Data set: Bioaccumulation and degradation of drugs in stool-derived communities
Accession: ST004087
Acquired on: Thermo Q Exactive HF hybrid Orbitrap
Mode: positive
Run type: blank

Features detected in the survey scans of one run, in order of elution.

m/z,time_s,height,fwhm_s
127.0504,114,3.6e4,4
201.9911,114,4.6e5,28
200.9958,114,1.7e5,32
141.0911,114,7.7e4,25
124.0620,114,6.7e4,9
286.2490,114,5.3e4,8
166.0724,114,5.2e4,2
129.0911,114,4.0e4,3
304.2482,114,3.8e4,6
141.9834,115,8.2e4,36
111.0205,115,5.7e4,10
172.0969,115,4.0e4,4
181.9883,115,2.7e5,30
99.0920,115,4.4e4,4
169.9774,116,9.7e4,27
214.0705,116,8.7e4,15
115.0868,116,7.3e4,32
84.1264,116,4.6e5,3
143.1854,116,2.8e5,3
77.0395,116,1.4e5,5
392.2466,116,1.2e5,7
722.5100,116,7.4e4,19
184.1082,116,7.1e4,17
684.2027,116,6.2e4,5
211.1694,116,6.0e4,11
432.2382,116,6.0e4,16
230.2479,116,4.3e4,2
156.1020,116,3.9e4,9
386.8739,116,3.0e4,7
159.9693,117,3.3e5,27
86.1297,117,1.5e5,3
140.9618,117,8.3e4,24
623.6196,117,6.4e4,19
190.9668,117,5.5e4,17
118.0690,117,5.2e4,26
126.0664,117,4.3e4,3
171.0280,117,4.7e5,2
232.9969,117,2.9e5,2
90.0666,117,2.7e5,2
222.9682,117,2.2e5,2
224.9653,117,8.0e4,2
380.1985,117,5.8e4,5
112.0760,117,5.7e4,25
89.0795,117,5.5e4,20
163.1248,117,5.0e4,4
122.0602,117,4.5e4,18
144.0657,117,4.1e4,6
218.2117,117,4.1e4,3
211.0619,117,3.8e4,8
232.1542,117,3.7e4,2
145.0971,117,3.4e4,3
77.0395,117,1.2e5,15
595.5886,117,7.7e4,10
184.1446,117,6.0e4,10
336.3110,117,5.7e4,13
330.9161,117,5.4e4,14
196.2198,117,5.3e4,29
203.1263,117,4.9e4,8
200.0120,117,4.6e4,4
113.9640,118,2.7e5,25
139.0502,118,2.1e5,2
194.1470,118,3.2e4,3
371.1970,118,5.0e4,6
387.0581,118,3.3e4,3
254.2229,119,2.9e5,15
128.0700,119,2.5e5,2
117.1138,119,1.1e5,2
340.1554,119,1.1e5,2
443.4036,119,4.6e4,4
254.1398,119,3.8e4,5
176.1394,119,3.6e4,5
252.2071,119,3.5e4,2
130.9666,119,3.2e4,4
139.9634,119,8.2e4,24
74.0718,119,6.5e4,2
179.0354,119,6.1e4,2
144.1132,119,5.3e4,8
163.1244,119,4.8e4,5
183.1242,119,4.5e4,4
241.0021,119,4.1e4,13
142.9605,119,3.8e4,7
272.1428,120,6.8e4,25
171.9595,120,5.5e4,7
185.1649,120,5.4e4,2
212.1647,120,4.3e4,11
110.5220,120,3.0e4,3
376.2121,120,1.6e5,2
214.1448,120,1.0e5,6
305.8994,120,6.3e4,24
119.0858,120,5.4e4,23
184.9332,120,4.8e4,5
178.0356,120,4.6e4,29
123.1170,120,4.5e4,9
356.2794,120,3.8e4,20
198.1490,120,3.3e4,3
173.9600,120,3.2e4,17
135.1290,120,1.0e5,2
205.1435,120,4.3e4,22
174.1126,120,4.1e4,6
311.1854,120,3.7e4,6
163.0973,120,3.6e4,2
139.0503,121,2.2e5,5
126.0551,121,7.9e4,2
241.2037,121,5.7e4,2
197.1673,121,5.0e4,3
227.1642,121,4.9e4,21
179.1068,121,4.8e4,36
100.0509,121,4.7e4,2
146.1175,121,3.9e4,2
152.0568,121,3.4e4,5
134.0812,121,3.3e4,4
225.1848,121,3.3e4,3
332.1494,121,3.0e4,5
664.4570,121,2.7e4,4
74.0605,121,2.8e5,25
134.1177,121,1.0e5,3
156.1133,121,6.9e4,18
196.1800,121,6.7e4,10
129.1024,121,6.3e4,10
265.1184,121,5.4e4,4
112.0396,121,5.4e4,6
208.1083,121,4.8e4,4
140.0343,121,3.8e4,16
138.9954,122,4.3e5,33
328.9154,122,2.2e5,21
224.0118,122,1.3e5,21
320.8848,122,7.2e4,19
250.9727,122,5.2e4,15
159.1575,122,4.2e4,3
172.0969,122,4.1e4,7
218.1391,122,3.5e4,3
260.9752,122,3.2e4,4
236.1129,122,3.2e4,2
198.2363,122,2.8e4,7
533.3256,122,8.6e4,2
170.9611,122,5.8e4,24
128.9509,122,4.9e4,17
177.1125,122,4.2e4,4
255.2323,122,2.9e4,6
287.8890,122,1.2e5,21
302.9162,122,5.4e4,11
294.2067,122,4.5e4,6
152.0819,122,4.1e4,6
116.0168,122,3.5e4,4
759.2220,122,3.0e4,3
199.9754,123,2.0e5,33
97.9691,123,1.7e5,26
595.5885,123,5.6e4,11
149.1173,123,5.1e4,26
178.1227,123,4.0e4,4
126.0774,123,3.8e4,5
143.9969,123,2.5e4,4
145.9855,123,4.8e4,12
200.0119,123,4.5e4,7
100.0396,123,4.4e4,9
157.0862,123,4.3e4,8
138.1027,123,4.2e4,2
443.4034,123,4.1e4,4
154.1227,123,3.7e4,10
180.9899,124,2.9e5,30
318.8867,124,1.6e5,20
209.9461,124,1.4e5,18
294.1732,124,1.0e5,6
103.0618,124,9.8e4,2
308.8579,124,8.0e4,23
299.9128,124,6.4e4,13
355.8764,124,5.5e4,17
386.8740,124,3.7e4,7
116.0821,124,1.4e5,9
196.1799,124,7.4e4,8
102.0746,124,4.2e4,6
169.0608,124,4.0e4,10
126.0915,124,3.8e4,7
372.3193,124,3.4e4,15
131.9300,124,1.1e5,28
158.9627,124,6.1e4,5
227.1277,124,3.5e4,6
160.1333,124,3.1e4,5
246.1700,124,2.8e4,3
337.1427,125,1.3e5,15
196.1615,125,7.9e4,28
227.0863,125,7.8e4,2
126.0663,125,5.0e4,11
371.1967,125,4.9e4,12
385.0612,125,3.9e4,7
150.1278,125,3.6e4,6
332.8931,125,3.4e4,5
121.0286,125,2.7e4,3
214.0739,126,8.8e4,14
170.1289,126,6.6e4,5
142.9621,126,4.6e4,7
151.0755,126,4.5e4,5
141.0659,126,4.4e4,16
211.1693,126,4.3e4,13
71.0609,126,3.9e4,7
79.9902,126,3.9e4,10
163.1712,126,3.8e4,28
240.2071,126,3.7e4,4
406.3293,126,3.4e4,3
121.1013,126,3.0e4,5
